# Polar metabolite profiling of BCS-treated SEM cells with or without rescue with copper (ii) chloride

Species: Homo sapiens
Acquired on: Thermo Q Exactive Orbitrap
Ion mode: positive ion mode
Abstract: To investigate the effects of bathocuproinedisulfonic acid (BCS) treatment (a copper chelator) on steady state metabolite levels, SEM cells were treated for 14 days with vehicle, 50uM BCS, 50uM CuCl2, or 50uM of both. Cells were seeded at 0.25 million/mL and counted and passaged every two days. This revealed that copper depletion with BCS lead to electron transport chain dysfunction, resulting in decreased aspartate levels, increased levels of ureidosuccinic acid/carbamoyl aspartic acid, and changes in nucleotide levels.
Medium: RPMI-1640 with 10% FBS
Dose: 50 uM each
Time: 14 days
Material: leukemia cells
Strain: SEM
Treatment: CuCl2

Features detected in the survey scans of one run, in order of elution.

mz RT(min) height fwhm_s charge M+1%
179.070 2.31 3.3e5 15 - -
156.081 2.31 2.7e5 9 - -
318.124 2.31 2.6e5 6 - -
400.242 2.31 2.5e5 9 - -
154.123 2.31 2.4e5 13 - -
362.253 2.31 2.4e5 6 - -
158.118 2.31 2.3e5 16 - -
224.092 2.31 1.6e5 6 - -
235.096 2.31 1.5e5 7 - -
149.096 2.31 1.5e5 13 - -
173.081 2.31 1.2e5 16 - -
126.091 2.31 1.2e5 47 - -
167.107 2.33 7.6e5 9 - -
227.128 2.33 6.5e5 7 - -
535.022 2.33 5.2e5 4 - -
194.118 2.33 4.5e5 25 - -
336.064 2.33 4.2e5 4 - -
216.159 2.33 3.7e5 6 - -
196.097 2.33 3.3e5 6 - -
128.107 2.33 3.2e5 18 - -
185.117 2.33 3.1e5 10 - -
124.087 2.33 3.1e5 114 - -
186.112 2.33 2.9e5 12 - -
142.123 2.33 2.7e5 21 - -
153.102 2.33 2.7e5 9 - -
156.102 2.33 2.5e5 9 - -
303.122 2.33 2.4e5 6 - -
227.103 2.33 2.3e5 6 - -
171.102 2.33 2.2e5 10 - -
151.087 2.33 2.2e5 7 - -
285.112 2.33 2.2e5 9 - -
199.097 2.33 2.0e5 10 - -
168.138 2.33 1.9e5 22 - -
112.076 2.33 1.9e5 105 - -
200.128 2.33 1.6e5 9 - -
144.102 2.33 1.4e5 56 - -
133.086 2.36 7.0e5 13 - -
177.112 2.36 5.7e5 10 - -
142.086 2.36 2.4e5 54 - -
184.133 2.36 2.0e5 6 - -
